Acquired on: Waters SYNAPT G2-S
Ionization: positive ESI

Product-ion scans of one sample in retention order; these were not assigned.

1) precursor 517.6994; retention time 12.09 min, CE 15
84.109:6
88.041:10
130.054:9
136.082:100
142.106:11
143.932:6
159.080:23
172.956:8
229.837:7
243.132:7
261.145:100
270.739:7
285.005:7
312.068:12
410.039:11
428.047:30
441.253:13
457.300:7
471.877:9
499.052:6
508.010:12
509.898:6

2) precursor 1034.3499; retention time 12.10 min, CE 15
136.082:10
261.146:7
330.073:3
425.331:10
428.046:29
429.049:5
527.392:100
528.394:32
529.382:3
529.397:8
625.367:2
1034.351:59

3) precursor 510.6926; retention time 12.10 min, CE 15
76.020:6
88.041:6
95.105:9
114.085:6
119.056:13
131.086:5
133.108:7
136.077:9
136.084:64
137.087:8
142.108:7
157.066:6
177.012:7
261.146:100
263.143:12
298.196:6
425.682:5
428.047:13
429.054:7
476.367:10
508.008:9
509.002:6

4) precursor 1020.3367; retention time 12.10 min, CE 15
136.082:9
261.147:8
410.038:3
411.315:4
428.049:22
429.055:2
513.378:100
514.380:33
515.380:7
611.343:2
1020.340:56

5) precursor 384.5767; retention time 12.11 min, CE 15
56.038:37
94.924:24
99.002:39
123.082:37
131.106:100
133.052:76
137.088:29
147.103:79
169.125:95
173.120:55
185.153:37
199.106:39
248.263:85
261.146:35
283.266:50
284.106:68
285.203:63
332.977:29
339.248:60
342.217:47
356.318:27
365.331:56

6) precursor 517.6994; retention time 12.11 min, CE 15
72.064:8
88.042:6
99.074:7
109.121:5
132.069:19
136.082:79
137.087:10
142.107:7
159.079:9
184.118:7
227.145:4
243.138:6
261.144:100
262.146:9
263.139:6
263.153:6
330.072:4
330.958:6
341.291:4
428.046:14
429.045:4
508.003:6

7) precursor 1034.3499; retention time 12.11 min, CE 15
136.082:11
159.078:2
261.145:5
330.076:4
410.038:3
425.331:9
426.332:2
428.047:25
429.047:2
527.392:100
528.395:41
529.390:10
625.363:3
1034.350:63

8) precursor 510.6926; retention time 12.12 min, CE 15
72.063:7
81.089:8
88.041:7
99.073:7
99.077:7
131.085:7
136.083:98
137.083:9
159.078:12
232.100:7
243.136:13
261.145:100
262.103:7
262.150:18
263.142:14
312.069:8
313.278:9
410.040:10
428.044:6
428.058:13
448.315:10
508.008:10

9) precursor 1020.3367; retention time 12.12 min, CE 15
136.082:10
159.080:6
261.146:5
410.038:5
411.314:8
412.316:3
428.046:22
429.049:5
513.377:100
514.381:31
515.374:4
515.389:4
611.341:3
1020.336:52

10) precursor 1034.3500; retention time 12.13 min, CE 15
136.083:9
159.080:4
261.145:4
330.077:2
410.036:2
425.330:8
428.048:27
429.053:4
527.392:100
528.395:32
529.394:8
1034.352:63

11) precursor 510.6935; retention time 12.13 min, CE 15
85.084:7
95.069:6
95.104:5
114.085:8
124.096:5
132.068:15
136.083:77
149.018:6
157.105:9
195.097:10
261.145:100
262.149:14
263.148:5
322.775:7
373.266:7
385.300:4
388.820:5
411.320:7
411.372:5
428.046:7
500.395:7
508.009:7

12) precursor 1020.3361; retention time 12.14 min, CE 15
136.081:6
159.078:3
261.144:6
352.031:2
411.311:4
411.319:5
428.047:18
430.049:2
432.241:3
513.378:100
514.380:29
515.387:5
1020.335:48

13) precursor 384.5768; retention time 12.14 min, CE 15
121.124:15
132.070:47
136.081:100
136.087:21
137.091:14
156.098:16
159.084:16
159.136:27
180.160:43
195.119:23
250.139:14
251.125:14
251.186:22
253.104:38
261.146:27
262.143:23
298.242:18
312.061:19
329.104:19
330.072:15
369.294:27
371.277:17

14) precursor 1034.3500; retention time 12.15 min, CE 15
136.082:14
159.080:5
261.145:7
330.075:3
410.038:3
425.331:6
426.330:2
428.047:23
429.048:2
527.392:100
528.394:35
529.395:8
1034.349:60

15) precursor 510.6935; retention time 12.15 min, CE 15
81.087:12
81.091:5
93.089:5
96.865:6
115.071:11
132.069:4
136.082:100
142.105:7
177.017:10
233.189:6
243.132:9
261.144:77
262.147:8
264.076:6
321.147:5
359.151:5
428.045:12
428.053:6
429.020:5
448.302:5
495.395:9
508.016:4

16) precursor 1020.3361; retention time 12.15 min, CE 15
136.083:6
159.081:2
261.145:6
410.043:3
411.316:8
412.325:5
428.049:27
429.047:2
513.377:100
514.381:41
515.380:12
515.397:2
516.377:5
611.353:4
947.485:2
1020.334:67

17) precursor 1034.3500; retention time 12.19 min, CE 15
136.083:9
261.146:4
330.076:3
410.040:2
425.332:8
428.047:24
527.392:100
528.396:36
529.394:10
1034.350:70

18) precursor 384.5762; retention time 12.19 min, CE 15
81.088:29
99.007:55
131.053:22
132.068:26
133.109:20
136.081:100
169.177:23
174.155:36
181.119:31
183.068:20
184.140:22
184.153:53
192.064:29
197.151:16
215.106:20
220.022:19
262.147:22
268.250:19
282.261:17
367.272:41
367.352:34
371.272:44

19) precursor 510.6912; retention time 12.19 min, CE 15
72.062:7
84.100:8
95.105:6
114.054:7
130.055:6
132.069:8
133.075:6
136.082:66
137.086:10
243.136:6
254.267:13
261.146:100
262.140:17
264.147:8
274.696:7
311.377:6
312.062:14
410.037:7
411.319:6
428.042:12
495.387:6
496.397:7

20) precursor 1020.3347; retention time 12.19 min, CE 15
136.082:8
159.081:3
261.143:7
410.039:3
411.315:6
412.318:3
428.048:28
429.054:5
513.377:100
514.381:34
515.385:9
611.353:3
1020.336:59

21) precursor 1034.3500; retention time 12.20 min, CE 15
136.083:6
261.149:3
410.038:2
425.331:8
426.332:3
428.047:23
429.052:3
527.392:100
528.395:35
529.382:2
529.396:5
1034.352:60

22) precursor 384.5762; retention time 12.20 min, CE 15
72.062:27
119.050:17
119.054:25
120.071:41
132.123:21
135.081:34
136.081:100
170.994:20
173.026:36
210.840:16
220.236:19
223.108:24
258.972:26
261.146:45
262.145:50
264.076:26
285.230:13
290.799:23
306.210:13
312.062:22
326.324:15
370.189:14

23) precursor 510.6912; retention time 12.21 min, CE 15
113.078:7
124.093:7
132.066:30
136.082:85
184.117:15
185.122:7
242.182:11
243.136:7
250.116:8
261.145:100
262.149:26
263.138:9
297.310:7
312.071:12
330.078:9
343.088:13
357.157:10
358.300:7
410.037:7
428.045:56
473.247:8
509.015:7

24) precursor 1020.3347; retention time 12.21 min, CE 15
136.082:6
159.081:2
243.139:2
261.146:7
341.112:4
411.315:10
428.046:26
429.048:5
513.377:100
514.381:44
515.374:3
515.389:4
516.381:3
611.347:4
810.572:2
1020.337:59

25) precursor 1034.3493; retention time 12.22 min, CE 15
136.082:10
159.080:3
261.147:4
330.077:3
410.037:2
425.330:8
426.331:3
428.047:21
429.050:3
527.392:100
528.395:31
529.395:10
625.363:2
1034.350:57

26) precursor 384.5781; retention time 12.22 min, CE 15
88.039:27
99.005:16
99.075:16
119.103:100
132.158:21
133.025:53
136.083:75
137.087:28
141.091:16
166.057:17
176.162:18
192.162:19
227.195:12
243.190:12
262.154:20
287.175:21
289.087:14
309.218:18
321.273:20
327.114:14
337.198:15
372.433:84

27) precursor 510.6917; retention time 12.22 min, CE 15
88.039:8
94.086:10
99.075:8
109.123:8
113.082:10
132.068:9
136.077:8
136.083:57
137.086:24
184.116:17
243.129:8
243.134:23
261.143:100
262.150:25
263.138:10
263.148:13
323.096:13
374.259:8
379.133:8
415.277:8
428.045:29
428.054:8

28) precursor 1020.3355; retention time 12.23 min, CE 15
124.095:2
136.083:8
159.081:5
261.145:5
411.316:11
412.321:2
428.047:22
477.696:3
508.002:2
513.378:100
514.380:44
515.370:3
515.383:8
515.394:2
516.382:4
535.095:3
611.342:4
1020.336:69

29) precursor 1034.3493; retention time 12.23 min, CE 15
136.082:8
159.078:3
261.144:5
330.076:2
425.332:8
428.047:23
429.048:2
527.391:100
528.396:33
529.393:8
1034.349:60

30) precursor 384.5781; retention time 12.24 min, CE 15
99.075:29
112.094:44
125.091:27
133.124:69
136.082:100
137.078:22
142.110:21
143.110:49
162.076:20
164.047:23
165.150:35
175.041:42
215.199:35
226.234:19
228.929:22
231.098:22
261.140:35
269.114:22
282.259:54
296.349:28
333.883:100
367.340:32

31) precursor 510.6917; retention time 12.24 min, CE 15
81.089:22
88.041:10
95.105:12
99.074:6
109.122:19
124.095:12
132.070:16
136.083:100
143.111:7
159.079:10
203.138:9
207.227:7
215.194:9
231.041:7
243.134:15
261.129:7
261.145:52
262.150:14
263.144:8
428.049:20
431.049:8
508.003:10

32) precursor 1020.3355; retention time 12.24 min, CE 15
56.033:3
136.083:14
159.078:5
253.271:3
261.143:2
261.150:2
330.072:3
330.079:3
339.131:2
411.316:7
428.046:26
429.053:3
513.377:100
514.378:26
515.381:8
1020.336:52

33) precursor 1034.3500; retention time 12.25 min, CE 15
136.083:9
159.079:2
261.145:6
410.040:3
425.331:8
428.047:21
429.048:4
527.392:100
528.395:36
529.384:3
529.397:8
1034.349:62

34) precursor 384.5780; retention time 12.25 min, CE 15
70.094:30
81.087:26
98.044:12
102.058:11
129.074:11
136.081:100
137.154:16
138.113:13
169.217:20
177.016:12
196.187:11
199.136:11
200.124:11
204.083:13
239.198:12
243.131:25
243.160:16
282.263:24
284.204:14
304.123:19
309.332:13
364.121:16

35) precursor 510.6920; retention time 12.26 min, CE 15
73.065:8
93.092:6
99.073:11
114.057:12
124.095:4
132.068:11
136.082:54
141.086:5
142.960:7
159.083:9
175.075:5
245.131:6
261.145:100
262.145:9
312.070:5
410.035:9
428.050:15
428.919:7
429.058:6
437.654:8
451.769:5
493.302:7

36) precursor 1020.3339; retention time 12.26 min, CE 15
99.074:4
136.083:16
243.130:2
261.144:10
347.052:2
390.741:2
411.316:7
412.314:3
413.315:2
428.046:41
429.051:4
475.999:2
513.377:100
514.382:47
515.380:10
516.384:3
528.125:2
611.343:3
612.352:2
883.179:2
885.980:2
1020.336:85

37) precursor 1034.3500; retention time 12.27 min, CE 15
136.082:9
159.079:3
261.145:5
410.038:3
425.331:6
428.047:21
429.052:3
527.392:100
528.396:36
529.391:8
625.364:2
1034.350:62

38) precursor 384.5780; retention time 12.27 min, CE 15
88.041:27
119.054:27
119.107:32
133.073:30
136.084:76
150.060:24
158.123:77
164.173:34
166.098:49
171.139:67
198.166:41
227.162:23
232.098:54
251.116:43
281.250:49
282.262:33
296.346:24
325.001:25
332.081:100
341.219:30
347.301:30
367.230:43

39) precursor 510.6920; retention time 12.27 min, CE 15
71.105:27
95.108:13
114.058:22
136.083:46
137.152:14
159.077:10
184.116:29
232.107:14
243.126:21
243.135:31
261.138:18
261.147:100
262.150:19
263.131:22
265.214:13
289.920:12
358.167:13
410.032:16
427.690:18
428.040:27
428.053:45
496.582:15

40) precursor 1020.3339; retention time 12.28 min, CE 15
136.084:15
137.080:2
261.143:6
330.074:4
411.315:5
411.322:2
412.320:3
428.047:21
513.343:2
513.378:100
513.405:2
514.379:31
515.378:10
592.058:2
612.362:3
1020.336:61

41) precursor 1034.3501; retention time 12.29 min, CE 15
136.082:8
261.145:5
330.074:3
410.036:3
425.330:9
428.047:21
527.392:100
528.395:33
529.384:3
529.397:7
1034.351:53

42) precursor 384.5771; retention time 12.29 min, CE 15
72.060:26
94.879:21
95.105:41
136.079:20
136.084:100
149.045:25
150.197:96
155.103:24
176.127:40
200.167:20
215.273:31
232.104:68
241.190:24
267.231:21
294.176:21
308.992:29
315.049:20
328.092:19
344.170:32
356.274:24
369.340:23
370.105:57

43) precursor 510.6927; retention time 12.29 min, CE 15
54.961:7
88.039:7
99.075:12
119.055:12
130.107:7
132.068:8
136.082:51
159.078:12
159.083:8
175.073:29
183.169:7
184.114:8
243.138:36
261.145:100
261.154:20
262.150:13
306.860:8
309.234:7
432.260:7
481.046:17
505.112:7
508.003:8

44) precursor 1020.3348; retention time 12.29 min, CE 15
99.075:2
136.080:3
136.085:6
159.077:3
261.146:8
320.745:3
330.078:3
411.305:3
411.314:5
411.325:3
412.319:3
428.045:25
429.047:3
448.406:3
501.680:3
513.377:100
514.368:7
514.380:37
515.381:8
898.155:4
984.776:3
1020.335:72

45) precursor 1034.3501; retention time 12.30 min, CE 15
136.083:9
159.081:2
261.146:5
410.037:3
425.330:8
426.334:2
428.048:24
429.050:2
527.392:100
528.394:31
529.393:10
1034.350:62

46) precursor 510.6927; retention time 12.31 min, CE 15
72.066:17
98.022:11
123.139:9
124.096:12
130.054:6
132.067:5
133.106:5
136.083:100
137.085:5
142.106:7
149.018:10
187.165:9
261.145:46
261.264:7
262.149:5
280.117:5
324.101:5
356.066:9
371.223:6
410.034:7
411.309:10
428.040:28

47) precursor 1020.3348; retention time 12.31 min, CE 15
99.074:4
136.082:5
261.144:3
411.309:5
411.321:7
428.048:15
513.376:100
514.379:21
515.382:4
1020.335:48

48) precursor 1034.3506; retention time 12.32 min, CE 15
136.082:9
159.079:3
261.146:5
410.038:3
425.330:9
426.332:2
428.047:22
527.392:100
528.395:29
529.388:5
529.401:4
1034.351:59

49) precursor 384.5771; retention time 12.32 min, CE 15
73.045:21
82.095:18
110.118:18
136.080:69
136.084:100
137.151:29
142.108:16
146.101:15
157.104:15
161.163:18
171.028:21
184.855:18
192.086:16
214.159:17
219.132:46
261.142:35
261.195:16
262.147:14
309.664:16
312.066:14
367.352:19
375.216:16

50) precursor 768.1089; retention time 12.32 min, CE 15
130.106:4
132.068:3
136.083:10
136.086:4
159.078:4
184.116:7
199.870:3
243.135:12
261.145:100
262.152:9
263.136:3
410.043:4
428.047:13
429.043:4
468.395:2
548.532:5
579.524:2
581.018:3
634.970:5
735.022:3
764.895:3
768.108:7

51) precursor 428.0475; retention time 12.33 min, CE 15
63.085:14
72.099:7
91.073:3
119.053:4
136.082:100
137.078:3
137.086:12
151.168:7
152.040:8
165.059:4
205.123:4
303.161:8
312.061:4
316.931:5
319.034:4
328.680:3
342.177:9
410.045:15
412.299:5
413.255:5
415.046:10
428.046:6

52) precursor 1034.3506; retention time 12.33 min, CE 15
136.083:8
159.079:3
261.144:7
330.075:2
410.036:3
425.330:9
428.047:25
429.051:2
527.391:100
528.396:30
529.394:10
1034.349:61

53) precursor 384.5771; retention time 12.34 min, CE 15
72.064:85
85.087:66
91.073:48
118.094:51
136.077:100
174.113:50
175.077:34
175.167:29
187.163:85
189.147:47
208.145:80
267.174:34
269.239:60
283.264:59
284.276:25
298.121:35
303.195:29
312.079:52
322.324:40
326.322:27
345.192:63
382.380:64

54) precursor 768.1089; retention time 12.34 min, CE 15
89.045:5
95.106:9
99.074:3
124.094:10
132.069:4
136.083:14
137.081:4
159.076:3
163.169:3
166.108:6
261.146:100
262.148:8
263.141:15
312.070:4
357.169:3
428.048:20
430.236:3
439.231:5
467.379:7
493.399:4
508.008:4
768.112:21

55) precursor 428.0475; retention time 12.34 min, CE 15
110.083:8
119.054:5
136.084:100
137.078:10
137.083:14
137.088:5
163.044:4
267.092:9
295.320:5
311.308:5
313.301:5
313.765:4
324.344:4
324.845:4
339.236:5
351.203:15
387.188:12
409.229:5
411.213:4
412.352:4
413.072:5
421.334:4

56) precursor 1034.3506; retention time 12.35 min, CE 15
136.082:9
261.144:7
330.076:3
425.330:8
426.333:3
428.046:26
429.050:3
527.392:100
528.395:35
529.393:12
625.363:3
1034.351:65

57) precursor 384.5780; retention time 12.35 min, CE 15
72.063:35
91.073:31
94.099:36
101.082:30
105.089:32
124.061:32
136.082:100
147.121:31
173.158:45
177.148:41
216.171:48
240.898:30
256.281:34
261.143:45
266.267:48
283.281:31
287.704:40
291.026:73
298.117:32
306.129:43
321.904:37
347.216:46

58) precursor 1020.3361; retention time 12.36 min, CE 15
136.084:6
159.079:5
184.114:2
261.147:5
410.036:3
411.316:10
412.320:3
428.046:24
513.377:100
514.378:27
515.378:9
516.368:3
563.616:2
976.431:2
1020.334:47

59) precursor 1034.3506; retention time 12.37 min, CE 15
136.082:11
159.081:2
261.146:5
330.075:2
410.038:2
425.331:7
428.046:24
429.049:3
508.006:2
527.391:100
528.394:35
529.393:9
529.406:2
625.361:3
1034.350:60

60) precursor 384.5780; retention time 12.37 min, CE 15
116.079:14
121.122:13
132.068:16
136.082:100
138.928:11
160.134:11
160.143:18
164.891:17
171.129:22
193.093:18
199.174:17
220.190:21
230.836:23
245.147:18
268.243:16
280.247:14
282.264:26
284.072:11
296.350:14
311.943:18
327.167:29
343.119:21

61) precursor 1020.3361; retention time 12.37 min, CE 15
136.083:8
159.081:6
160.085:2
184.113:2
340.280:2
341.106:2
365.177:4
392.409:4
410.030:2
411.311:5
412.316:2
428.048:19
429.050:3
513.378:100
514.382:36
515.376:6
611.341:3
611.351:2
896.297:2
962.729:4
1020.327:24
1020.343:26

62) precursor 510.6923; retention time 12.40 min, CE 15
70.056:45
81.089:10
98.080:14
100.058:12
136.081:60
137.130:21
161.126:12
163.108:17
184.113:25
205.058:9
211.011:9
258.062:23
261.147:100
262.143:21
263.138:30
312.061:11
330.067:17
367.314:29
373.281:10
410.035:15
495.397:12
507.307:10

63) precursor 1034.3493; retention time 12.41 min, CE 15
136.082:8
261.145:5
330.074:3
410.038:2
425.330:8
426.333:3
428.047:20
429.046:3
527.392:100
528.395:32
529.388:5
529.401:5
1034.351:51
